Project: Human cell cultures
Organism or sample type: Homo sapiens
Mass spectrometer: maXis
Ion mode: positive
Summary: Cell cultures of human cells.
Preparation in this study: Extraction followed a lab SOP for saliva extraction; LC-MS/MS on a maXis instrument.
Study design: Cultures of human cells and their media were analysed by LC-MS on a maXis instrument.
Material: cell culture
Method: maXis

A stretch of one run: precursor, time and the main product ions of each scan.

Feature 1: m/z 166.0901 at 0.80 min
103.057 13
107.047 4
108.055 4
120.082 100
121.085 11
129.959 3
131.048 5
149.059 4
166.091 46

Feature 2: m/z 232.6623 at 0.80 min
85.028 63
112.992 48
126.097 51
126.112 48
142.089 100
145.102 62
161.102 64
184.105 47
222.033 54
231.101 83

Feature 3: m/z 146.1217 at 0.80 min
97.032 20
101.072 15
110.011 9
128.032 16
128.956 13
129.044 6
130.053 100
130.089 32
146.120 42

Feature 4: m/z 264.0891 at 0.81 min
122.070 100
144.049 28
151.077 29
202.112 21
232.077 24
235.063 35
236.075 17

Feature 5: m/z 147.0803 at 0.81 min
84.043 10
101.017 6
111.048 13
128.017 6
130.051 73
130.093 15
132.057 12
147.078 100

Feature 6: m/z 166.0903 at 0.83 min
107.050 6
120.083 100
121.083 5
131.050 12
143.995 5
149.063 10

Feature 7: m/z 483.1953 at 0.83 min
220.101 20
220.126 18
242.080 21
264.086 100
265.096 24
267.173 16
276.072 19
280.066 23
316.009 13
419.130 14

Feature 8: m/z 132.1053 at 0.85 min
86.100 22
87.100 8
113.961 6
132.103 100

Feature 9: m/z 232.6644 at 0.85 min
100.038 32
112.081 25
113.082 26
125.113 63
126.095 69
142.086 24
143.118 59
160.095 100
163.112 27
205.120 30

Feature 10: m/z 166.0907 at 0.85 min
95.049 12
102.046 5
103.054 4
120.082 100
121.089 13
131.053 11

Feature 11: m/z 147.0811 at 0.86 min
110.007 12
130.052 100
130.083 23
130.834 5

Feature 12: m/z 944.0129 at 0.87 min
203.053 69
258.066 72
264.084 100
326.270 78
336.046 84
379.899 79
421.884 65
460.829 74
887.822 63
940.964 93
